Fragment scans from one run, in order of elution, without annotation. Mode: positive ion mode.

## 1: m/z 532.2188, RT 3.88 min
      m/z abundance
===================
  532.218       999
  530.200        35
  271.169        25
  263.145        58
  253.159        28
  245.154        79
  243.174        57
  225.165        59
  163.128        45
  132.071        41
  130.092        52
  120.086        85
  116.076        58
   86.104        33

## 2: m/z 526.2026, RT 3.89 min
      m/z abundance
===================
  526.202       999
  524.281        21
  331.188        33
  245.121        18
  228.088        27
  219.114        21
  218.107       158
  182.086        17
  180.105        17
  177.058        18
  136.082        18
  120.087        37
  110.076        22
   86.104        25

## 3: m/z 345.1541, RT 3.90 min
      m/z abundance
===================
  345.157       999
  327.102       166
  309.093       199
  299.108       130
  287.148        75
  274.136        89
  273.135       895
  227.094        92
  171.087        67
  159.098       151
  147.123        66
  121.072        76
  116.075       112
  107.058        72

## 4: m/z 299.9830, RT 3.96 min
      m/z abundance
===================
  281.010       226
  245.004        63
  244.000       771
  237.003        67
  236.008       157
  235.004       999
  226.993        54
  225.989       754
  208.983        48
  207.979       461
  203.033        65
  193.978       328
  189.969       282
  177.017       400

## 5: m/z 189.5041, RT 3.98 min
      m/z abundance
===================
  178.025       148
  177.018       999
  176.010       195
  173.004       966
  164.022       899
  163.999       620
  145.987       160
  136.979       170
  125.011       323

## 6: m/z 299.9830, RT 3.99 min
      m/z abundance
===================
  281.010       284
  245.001        56
  244.000       770
  237.002        79
  236.008       163
  235.004       999
  226.993        65
  225.989       745
  207.979       496
  203.032        66
  196.011        58
  193.978       346
  189.969       298
  177.017       393

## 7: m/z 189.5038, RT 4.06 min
      m/z abundance
===================
  177.018       819
  176.007       323
  173.003       723
  164.023       525
  163.998       999
  154.993       251
  151.016       213
  125.009       181

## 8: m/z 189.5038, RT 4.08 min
      m/z abundance
===================
  177.016       829
  176.008       250
  173.004       999
  164.021       491
  163.998       676
  154.993       364
  130.072       187
  111.071       174
   97.016       258
   59.005       177
   56.973       179

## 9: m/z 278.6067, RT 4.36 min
      m/z abundance
===================
  268.055       130
  255.020       196
  254.015       139
  253.028       184
  240.085       128
  236.007       225
  235.004       999
  232.991       230
  193.978       185
  189.017       543
  181.979       263
  177.060       782
  177.016       373
  145.034       280

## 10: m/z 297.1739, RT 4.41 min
      m/z abundance
===================
  286.167       283
  285.163       957
  271.150       307
  269.133       263
  225.141       388
  212.134       339
  211.128       408
  164.076       468
  136.081       421
  126.097       227
  125.088       285
  124.081       999
  110.067       499
   96.089       252

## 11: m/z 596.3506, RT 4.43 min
      m/z abundance
===================
  596.353        38
  594.338       165
  593.334       322
  471.270        41
  470.266       180
  469.258       186
  468.252       201
  463.273        21
  462.270        60
  346.182        48
  345.179       361
  344.176       999
  343.169       480
  337.256        26

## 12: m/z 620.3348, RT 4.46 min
      m/z abundance
===================
  620.335       268
  520.272       268
  502.259       188
  484.252       245
  473.287       178
  472.283       662
  467.243       265
  466.237       480
  455.270       287
  454.272       768
  373.179       345
  277.195       774
  206.122       999
  148.010       179

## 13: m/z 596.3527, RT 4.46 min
      m/z abundance
===================
  596.352        30
  594.338       169
  593.334       326
  471.268        32
  470.266       153
  469.258       188
  468.252       198
  463.273        45
  462.270       137
  346.183        50
  345.179       315
  344.176       999
  343.169       481
  337.256        61

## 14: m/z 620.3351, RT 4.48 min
      m/z abundance
===================
  591.319       351
  520.272       389
  502.263       358
  484.251       294
  472.283       342
  467.243       464
  466.237       999
  465.228       289
  464.220       310
  454.274       375
  373.179       599
  277.196       452
  206.123       558
  148.010       287

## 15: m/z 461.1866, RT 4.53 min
      m/z abundance
===================
  461.187       999
  394.166        55
  393.159        71
  384.157        63
  373.148       150
  372.157       145
  364.147        78
  332.120        52
  323.121        57
  307.093        50
  304.196        68
  137.065       155
  130.057        51
  120.087        62

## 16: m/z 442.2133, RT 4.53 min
      m/z abundance
===================
  439.188        92
  422.163       118
  353.255        60
  323.094       293
  267.175        91
  265.160       103
  251.153        63
  250.149       281
  201.060        88
  178.063       153
  177.060       999
  149.067        65
  145.034       286
  137.066       625

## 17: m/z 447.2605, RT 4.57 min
      m/z abundance
===================
  447.261       999
  445.261        58
  376.241       189
  375.239       935
  369.196        32
  253.197        52
  223.139        37
  145.108        36
  140.114        49
  137.067        46
  136.068        32
  134.031        33
  124.081        54
  110.077        43

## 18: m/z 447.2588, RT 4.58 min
      m/z abundance
===================
  447.259       999
  445.259        52
  377.242        30
  376.242       197
  375.238       996
  369.203        32
  351.185        57
  253.195        33
  156.081        31
  140.110        35
  137.065        48
  136.068        38
  124.081        54
  110.077        43

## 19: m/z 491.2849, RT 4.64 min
      m/z abundance
===================
  491.285       999
  489.318        63
  421.269        32
  420.268       162
  419.265       765
  387.216        34
  369.199        87
  351.187        68
  349.171        29
  247.089        34
  233.168        30
  209.137        54
  126.028        34
  120.087        29

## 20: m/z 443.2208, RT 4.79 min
      m/z abundance
===================
  441.205       107
  353.104       119
  325.114       136
  267.173       162
  251.180        86
  251.154        72
  250.150       201
  177.061       220
  159.123        81
  145.034       131
  138.096       124
  138.066        98
  137.066       999
  107.056        81

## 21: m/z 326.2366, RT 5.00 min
      m/z abundance
===================
  324.236       999
  177.132       190
  159.124       136
  151.118       112
  149.138       157
  135.122       267
  133.107       413
  132.107       284
  131.090       107
  117.077       117
  107.091       130
   93.076       202
   91.062       104
   86.103       490

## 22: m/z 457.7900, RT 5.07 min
      m/z abundance
===================
  456.247       112
  447.243       141
  431.266       143
  429.235       113
  390.253       156
  389.257       999
  369.196       120
  355.267       144
  351.191       107
  173.140       103
  161.137       119
  149.101       446
  147.123       109
  109.107       102

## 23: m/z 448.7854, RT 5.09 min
      m/z abundance
===================
  447.242       999
  446.237       308
  445.230       496
  430.240       146
  429.235       519
  427.218       200
  411.223       199
  373.275       177
  356.272       191
  355.268       718
  353.253       138
  161.138       183
  159.122       305
  135.122       166

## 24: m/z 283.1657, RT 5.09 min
      m/z abundance
===================
  269.109       141
  235.004       187
  233.135       264
  224.130       999
  215.125       652
  206.119       349
  200.119       196
  197.113       107
  187.112       201
  159.123       265
  131.092       118
  119.091       122
  105.075       119
   95.092       110

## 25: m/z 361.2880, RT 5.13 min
      m/z abundance
===================
  344.263       363
  341.320       330
  325.298       238
  324.293       999
  306.284       176
  255.177       139
  245.194       164
  175.118       151
  175.081       155
  163.082       244
  161.101       199
  157.106       163
  151.081       172
  147.086       357

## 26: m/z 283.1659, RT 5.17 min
      m/z abundance
===================
  269.111       117
  233.135       267
  224.129       999
  215.124       845
  206.119       336
  200.119       147
  197.114       114
  196.100       135
  190.099       110
  187.094       109
  159.122       197
  133.107       107
  105.075       128
   95.092       186

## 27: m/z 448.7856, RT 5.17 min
      m/z abundance
===================
  447.244       999
  446.783        53
  446.281       103
  445.230        58
  430.236        86
  429.233       322
  411.224        51
  373.276        50
  356.270        53
  355.267       227
  195.144        44
  161.138        60
  159.122       116
   95.092        44

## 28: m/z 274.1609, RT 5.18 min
      m/z abundance
===================
  233.135       350
  224.130       999
  215.124       619
  206.120       243
  200.122       240
  196.099       229
  159.122       260
  145.105       185
  131.091       188
  121.108       181
  107.092       187
  105.076       193
   95.091       212
   81.077       179

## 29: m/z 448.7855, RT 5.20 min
      m/z abundance
===================
  447.245       999
  446.279        82
  430.237        83
  429.234       405
  411.224        90
  410.260        65
  373.278        81
  356.270        73
  355.267       306
  159.122       140
  147.123        64
  145.106        62
  140.113        60
  124.082        91

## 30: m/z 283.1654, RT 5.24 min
      m/z abundance
===================
  271.123       114
  235.004       147
  233.136       237
  224.129       999
  215.124       699
  206.118       272
  200.120       167
  197.113       108
  196.098       106
  187.111       134
  159.122       151
  145.108       111
  131.090       103
   81.077       110

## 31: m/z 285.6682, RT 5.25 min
      m/z abundance
===================
  269.110        92
  233.134       279
  224.129       999
  215.125       741
  206.119       364
  200.119       125
  197.114       123
  196.098        97
  190.100       100
  187.108        97
  159.122       121
  147.123        78
  105.076        88
   95.092       124

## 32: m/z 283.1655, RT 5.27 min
      m/z abundance
===================
  235.004       185
  233.136       284
  224.130       999
  215.125       759
  206.120       381
  200.120       124
  187.112       137
  159.123       133
  157.107       163
  147.122       149
  145.107       182
  107.091       141
  105.076       226
   95.091       128

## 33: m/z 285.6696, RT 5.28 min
      m/z abundance
===================
  271.126        88
  233.135       319
  224.130       999
  215.125       718
  214.121        86
  206.119       298
  200.119       120
  197.113       101
  196.098       118
  190.101       102
  187.110        87
  159.122       131
  133.106       102
   95.093       111

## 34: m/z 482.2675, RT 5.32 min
      m/z abundance
===================
  353.204       630
  336.198       155
  335.193       999
  317.185       308
  290.198       174
  289.195       726
  245.168       196
  188.148       345
  177.114       112
  176.112       752
  169.140       135
  160.082       107
  158.102       269
   86.103       158

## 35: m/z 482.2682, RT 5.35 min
      m/z abundance
===================
  354.207       112
  353.203       646
  336.196       146
  335.193       999
  317.182       256
  290.198        85
  289.196       350
  245.170        79
  241.160        95
  188.149       159
  176.112       444
  169.137        82
  160.082        87
  158.102       173

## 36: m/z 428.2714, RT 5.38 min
      m/z abundance
===================
  411.224       106
  374.281        76
  373.277       311
  356.270       261
  355.267       999
  261.189        74
  247.175       121
  213.168        99
  161.138       120
  159.123       123
  147.122       141
  145.108        77
  133.107        93
   85.035       109

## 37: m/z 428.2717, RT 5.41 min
      m/z abundance
===================
  411.223       115
  373.277       108
  357.273        41
  356.270       245
  355.267       999
  337.257        50
  261.189        46
  247.173        55
  245.158        73
  227.183        42
  213.169        72
  159.123        53
  147.123        65
  145.107        62

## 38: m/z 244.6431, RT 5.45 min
      m/z abundance
===================
  233.135       232
  224.130       999
  215.125       312
  206.119       430
  203.065       228
  183.091       229
  170.083       455
  159.122       216
  143.091       259
  131.091       330
  107.092       347
  105.076       375
   97.974       354
   93.076       215

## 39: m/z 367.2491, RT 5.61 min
      m/z abundance
===================
  367.250       999
  365.267        61
  365.232        67
  351.345        54
  348.295        78
  337.214        43
  207.140        44
  147.123        52
  119.092        45
   93.075        40

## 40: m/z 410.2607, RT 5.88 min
      m/z abundance
===================
  373.280       181
  355.265       999
  337.255       243
  309.262       827
  245.161       202
  199.155       277
  173.136       300
  161.138       241
  159.122       329
  147.121       334
  145.105       212
  133.107       189
  121.107       303
  109.107       178

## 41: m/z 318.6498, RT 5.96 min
      m/z abundance
===================
  300.043       114
  283.032       121
  282.033       999
  264.021       396
  256.054       278
  246.010       114
  238.043       240
  222.013       147
  220.034       149
  204.003       115
  202.021       168
  159.123       117
  145.107       158
  119.092       106

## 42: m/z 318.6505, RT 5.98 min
      m/z abundance
===================
  282.033       999
  264.023       406
  256.056       179
  246.011       281
  240.022       147
  238.041       182
  228.061       119
  222.014       230
  220.033       123
  210.050       164
  204.002       202
  202.023       218
  147.122       146
  105.076       145

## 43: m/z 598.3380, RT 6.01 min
      m/z abundance
===================
  356.269       228
  355.266       818
  337.256        47
  319.245        30
  227.185        31
  209.069       133
  208.065       878
  199.154        34
  191.059        70
  190.055       575
  163.064        97
  162.060       999
  147.069        34
  146.065       296

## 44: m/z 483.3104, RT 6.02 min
      m/z abundance
===================
  483.311       999
  481.295       109
  481.253        49
  478.216       134
  468.212        54
  467.209       228
  465.301        65
  460.209       131
  442.194        63
  343.132        54
  333.239        92
  201.169        49
  189.131        93
  149.102       185

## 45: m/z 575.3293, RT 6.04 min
      m/z abundance
===================
  412.263       138
  347.179        74
  320.193        73
  319.189       364
  300.184        89
  299.179       521
  272.187       190
  271.185       999
  229.159       136
  206.105        82
  172.120       155
  158.102       123
  124.119        87
  116.077        73

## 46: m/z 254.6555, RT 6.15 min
      m/z abundance
===================
  253.118       314
  225.137       999
  197.107       327
  178.099       296
  170.082       329
  150.068       378
  147.121       297
  119.091       362
  109.107       353
  107.092       639
  105.077       327
   95.092       374
   93.076       449
   81.077       374

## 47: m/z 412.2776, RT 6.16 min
      m/z abundance
===================
  395.227       106
  358.284       197
  357.283       999
  261.189        86
  247.174       121
  215.185        84
  195.143        73
  175.154        87
  163.153        88
  161.137       117
  149.137        84
  147.122       116
  135.122       134
  133.106        84

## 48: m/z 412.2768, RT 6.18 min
      m/z abundance
===================
  395.228       125
  358.286       239
  357.283       999
  275.204       113
  247.173       110
  215.184       149
  201.169        98
  175.155       102
  161.138       145
  149.137       125
  147.123       140
  135.123       117
  119.092       122
  107.091        97

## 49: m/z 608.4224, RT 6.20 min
      m/z abundance
===================
  468.273        50
  467.272       186
  450.264        85
  449.261       387
  448.249        46
  447.244       182
  432.254        59
  431.250       167
  429.236        48
  411.269        49
  359.287        41
  358.286       266
  357.283       999
  221.156        38

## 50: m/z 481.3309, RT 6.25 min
      m/z abundance
===================
  481.330       999
  463.318        21
  450.263        20
  438.270        22
  437.266        68
  398.276        26
  397.275        72
  341.210        23
  313.215        22
  308.283        15
  307.286       210
  306.283       563
  184.078        53
  149.103        33

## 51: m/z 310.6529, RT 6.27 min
      m/z abundance
===================
  284.048       107
  267.042       136
  266.038       999
  248.027       510
  240.058       214
  238.043       356
  230.017       213
  222.048       204
  220.033       283
  204.038       121
  202.022       157
  186.026       177
  184.012       102
  145.107       137

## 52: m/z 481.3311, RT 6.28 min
      m/z abundance
===================
  481.330       999
  479.272        31
  450.263        57
  437.268       115
  432.254        39
  398.277        35
  397.276       108
  308.287        31
  307.288       196
  306.283       478
  189.133        30
  184.078        96
  149.103        46
   93.075        26

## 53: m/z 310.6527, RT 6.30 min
      m/z abundance
===================
  266.038       999
  248.027       573
  240.059       308
  238.043       360
  230.017       231
  222.050       240
  220.033       389
  204.038       194
  202.022       234
  186.027       179
  184.012       163
  159.122       133
  147.122       131
  145.107       133

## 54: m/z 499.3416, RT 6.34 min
      m/z abundance
===================
  499.341       999
  497.808       184
  497.320       566
  479.316        43
  461.793        35
  461.295       114
  433.289        23
  367.220        25
  355.218        22
  334.245        22
  333.243        47
  221.155        18
  175.154        20
  133.108        18

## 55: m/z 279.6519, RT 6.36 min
      m/z abundance
===================
  240.103       420
  216.985       194
  198.972       305
  184.079       999
  181.033       260
  180.962       205
  172.956       207
  154.948       330
  136.937       260
  131.008       287
  125.006       840
  112.996       205
  104.113       270
   86.103       246

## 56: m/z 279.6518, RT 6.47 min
      m/z abundance
===================
  228.983       136
  216.983       180
  198.973       243
  184.078       999
  180.963       217
  172.958       172
  162.952       156
  154.947       195
  136.937       235
  131.007       253
  125.005       292
  112.997       258
  104.113       446
   86.103       152

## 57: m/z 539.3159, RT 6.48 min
      m/z abundance
===================
  539.315        49
  537.305        40
  502.330        60
  484.255       119
  483.251       999
  473.199        59
  439.220        22
  395.487        27
  337.277       154
  337.204        36
  184.077        52
  146.987       177
  104.113       391
   86.104        57

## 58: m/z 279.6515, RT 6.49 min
      m/z abundance
===================
  228.983       153
  216.983       228
  198.974       289
  184.078       999
  180.963       266
  172.958       204
  162.952       178
  154.947       312
  136.937       307
  131.007       253
  125.005       318
  112.997       222
  104.113       578
   86.103       211

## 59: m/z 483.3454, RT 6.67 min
      m/z abundance
===================
  483.346       999
  481.332       143
  481.206         7
  464.292         5
  463.291        10
  446.286         8
  339.289        16
  313.276        10
  309.301        22
  308.298        47
  161.139         8
  151.082         7
  149.102         8
  145.107         8

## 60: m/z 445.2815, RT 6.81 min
      m/z abundance
===================
  445.280       999
  425.341       153
  409.772       112
  409.270       185
  322.170       108
  276.166        84
  203.148        92
  201.101       164
  189.134       143
  165.097        85
  157.108        87
  149.102       411
  145.107        95
  119.091        86

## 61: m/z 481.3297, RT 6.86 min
      m/z abundance
===================
  481.331       999
  479.313        20
  343.227        18
  318.251        38
  317.249       165
  313.272        29
  224.100        24
  187.042        43
  184.078        35
  181.029        15
  165.096        31
  125.006        25
  104.113        72
   86.105        17

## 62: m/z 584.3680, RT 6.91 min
      m/z abundance
===================
  584.366       999
  549.858        21
  549.365        81
  548.862       176
  548.354       262
  519.332        17
  233.178        16
  214.048        17
  175.141        23
  146.064        14
  145.108        19
  131.076       122
  117.096        39
   89.067        23

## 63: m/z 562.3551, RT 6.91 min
      m/z abundance
===================
  562.353       999
  559.331        16
  527.851        23
  527.351        56
  526.845       178
  526.345       249
  491.307        16
  353.246        15
  259.138        19
  230.123        35
  146.065        16
  132.079        26
  131.076        87
  103.080        25

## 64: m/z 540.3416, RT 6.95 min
      m/z abundance
===================
  540.342       999
  511.338        16
  505.839        17
  505.341        22
  504.829       128
  504.328       163
  497.365        17
  365.165        15
  242.291        22
  175.134        15
  131.076        20
  117.097        16
  103.080        14
  103.045        17

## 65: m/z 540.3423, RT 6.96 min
      m/z abundance
===================
  540.340       999
  512.340        20
  505.329        27
  504.833        48
  504.329        83
  497.364        17
  371.246        16
  361.191        27
  313.200        15
  233.181        24
  175.136        28
  132.080        16
  131.074        14
  117.097        41

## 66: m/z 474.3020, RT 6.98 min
      m/z abundance
===================
  474.302       999
  471.336        27
  439.288        30
  438.793       165
  438.292       318
  251.110        22
  246.034        29
  230.122        28
  201.101        36
  165.097        81
  161.138        23
  133.106        49
  131.076        53
  107.093        34

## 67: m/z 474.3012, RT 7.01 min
      m/z abundance
===================
  474.303       999
  439.299        83
  438.792       246
  438.292       340
  389.256        36
  230.124        70
  201.101        61
  201.012        31
  189.135        31
  165.094       124
  139.031        42
  131.076        48
  109.107        44

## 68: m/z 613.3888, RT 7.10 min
      m/z abundance
===================
  613.388       999
  611.340        18
  610.365        20
  578.380        62
  577.879       151
  577.377       223
  577.311        18
  259.147        22
  230.120        23
  194.103        26
  142.944        26
  131.076       141
  121.104        21
  103.083        33

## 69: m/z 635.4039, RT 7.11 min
      m/z abundance
===================
  635.403       999
  633.436        25
  601.400        20
  600.394        76
  599.893       139
  599.385       179
  353.196        32
  327.184        25
  131.077       147
  117.097        57

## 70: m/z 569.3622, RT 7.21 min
      m/z abundance
===================
  569.362       999
  567.362        13
  541.362        16
  540.869        13
  540.363        34
  535.310        14
  533.854        13
  533.353        25
  419.226        26
  361.185        12
  175.136        11
  165.095        35
  117.096        36
  103.045        14

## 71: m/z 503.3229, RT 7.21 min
      m/z abundance
===================
  503.322       999
  501.384        36
  501.341        31
  477.325        25
  468.817        44
  468.315       110
  467.813       249
  467.312       475
  462.278        25
  403.239        24
  230.123        34
  165.098        27
  131.074        97
  103.081        22

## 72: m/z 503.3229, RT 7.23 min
      m/z abundance
===================
  503.322       999
  501.359        84
  501.311        31
  468.315       126
  467.813       285
  467.312       526
  461.280        36
  230.124        45
  201.101        62
  131.076        40
  117.097        39

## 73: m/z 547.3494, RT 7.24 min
      m/z abundance
===================
  547.348       999
  523.327        19
  518.351        17
  511.339        21
  505.321        25
  491.283        16
  487.285        38
  433.245        22
  341.304        16
  236.079        16
  184.079        17
  175.139        27
  146.989        15
  117.096        25

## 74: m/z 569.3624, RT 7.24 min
      m/z abundance
===================
  569.363       999
  540.869        12
  535.311        11
  533.855        17
  477.266        21
  389.257        12
  361.183        13
  303.146        13
  233.180        14
  175.139        35
  165.098        37
  117.095        23
  103.046        13

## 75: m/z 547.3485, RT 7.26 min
      m/z abundance
===================
  547.349       999
  541.342        19
  523.333        27
  518.345        24
  505.323        24
  505.284        14
  487.280        26
  433.241        24
  375.197        22
  184.079       101
  131.079        15
  117.098        43
  104.115        26
  103.042        17

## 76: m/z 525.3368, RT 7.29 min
      m/z abundance
===================
  525.336       999
  506.362        37
  505.303        25
  496.831        34
  496.337        29
  489.326        38
  447.262        27
  341.308        30
  258.111        53
  185.080        45
  184.078       491
  125.006        34
  117.098        25
  104.113       116

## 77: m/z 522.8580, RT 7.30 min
      m/z abundance
===================
  521.341        57
  519.669        50
  496.331        73
  489.327        42
  447.287        45
  395.480        41
  353.304        71
  341.311        49
  184.078       999
  175.138        60
  149.138        51
  125.007        68
  104.112        93
   81.075        38

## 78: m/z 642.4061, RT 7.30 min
      m/z abundance
===================
  642.407       999
  640.417        28
  607.902        26
  607.412        61
  606.901       202
  606.399       249
  577.381        35
  469.371       100
  465.377        26
  346.276        36
  327.186        26
  165.095        41
  131.075       134
  103.082        43

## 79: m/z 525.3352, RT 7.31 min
      m/z abundance
===================
  525.336       999
  496.331        38
  389.216        33
  354.310        18
  353.305        20
  341.303        19
  331.211        20
  185.078        22
  184.078       469
  175.137        21
  125.005        21
  117.097        29
  104.113        64
   86.101        23

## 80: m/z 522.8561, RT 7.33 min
      m/z abundance
===================
  521.341        61
  505.323        63
  496.832       115
  496.334       294
  455.329        63
  447.272        95
  371.246        54
  353.317        85
  331.174        54
  185.084        90
  184.078       999
  125.006        98
  104.113       206

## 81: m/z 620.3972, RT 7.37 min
      m/z abundance
===================
  620.395       999
  585.882        27
  585.394        38
  584.889       105
  584.386       201
  558.024        20
  540.008        57
  393.975        25
  371.207        29
  353.203        68
  175.138        19
  132.081        20
  131.075       133
  103.081        25

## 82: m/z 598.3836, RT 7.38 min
      m/z abundance
===================
  598.381       999
  563.372        20
  562.876        59
  562.371       130
  487.326        16
  259.142        20
  230.122        16
  175.140        16
  131.075        70
  117.096        32
  103.081        17

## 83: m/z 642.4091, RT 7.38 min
      m/z abundance
===================
  642.408       999
  640.425        24
  607.396        26
  606.903        56
  606.402        81
  542.260        19
  469.367       189
  233.181        43
  199.028        25
  165.095       116
  131.074        41
  117.096        46

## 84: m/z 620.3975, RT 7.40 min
      m/z abundance
===================
  620.396       999
  591.891        20
  591.398        24
  584.889        41
  584.384        63
  584.338        17
  540.004        41
  455.986        14
  371.212        17
  353.199        15
  347.175        13
  175.139        28
  131.075        23
  117.096        29

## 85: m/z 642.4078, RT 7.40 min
      m/z abundance
===================
  642.407       999
  614.409        20
  607.400        17
  607.349        15
  606.899        19
  606.397        44
  470.379        20
  469.367        94
  175.138        27
  165.095        43
  117.097        33

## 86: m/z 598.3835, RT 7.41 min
      m/z abundance
===================
  598.382       999
  569.369        14
  563.371        21
  562.877        34
  562.368        72
  477.264        13
  462.266        16
  457.337        13
  331.215        13
  233.183        16
  132.078        14
  131.076        39
  117.097        32
   99.085        13

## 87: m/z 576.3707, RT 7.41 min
      m/z abundance
===================
  576.370       999
  573.378        27
  541.367        30
  540.858        56
  540.357       132
  233.180        23
  175.138        40
  131.076        43
  117.097        50
   99.087        19

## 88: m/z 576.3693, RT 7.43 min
      m/z abundance
===================
  576.370       999
  573.371        25
  547.367        26
  541.374        21
  540.858        22
  540.358        63
  433.239        16
  375.195        14
  233.180        14
  175.138        32
  131.076        32
  117.098        43

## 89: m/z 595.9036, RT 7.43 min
      m/z abundance
===================
  594.356       315
  593.350       378
  569.380       405
  562.873       370
  562.365       615
  535.312       449
  457.341       456
  419.228       285
  175.139       753
  157.128       578
  131.075       265
  117.096       999
  103.044       497
   81.040       265

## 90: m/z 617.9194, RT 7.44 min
      m/z abundance
===================
  616.337       259
  614.412       588
  592.399       238
  591.889       394
  591.393       708
  579.333       491
  558.023       350
  540.010       558
  463.258       241
  405.208       417
  347.168       432
  233.181       359
  175.138       705
  117.096       999

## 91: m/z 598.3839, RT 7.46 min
      m/z abundance
===================
  598.383       999
  593.353        16
  569.885        18
  569.379        21
  562.870        12
  535.302        13
  477.265        12
  419.229        20
  361.188        19
  313.201        13
  157.128        14
  131.078        13
  117.097        39
  103.044        20

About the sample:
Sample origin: Mus musculus
Instrument: impact
Run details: time: day 14 post-infection; treatment: Trypanosoma cruzi infection (CL+Luc); method: LC-MS C18 positive ESI, maXis Impact; extract: 50% methanol; material: feces; latitude and longitude as deposited: 32.84 N, 117.26 W; infection phase: post; health: Chagas disease (infected)
MassIVE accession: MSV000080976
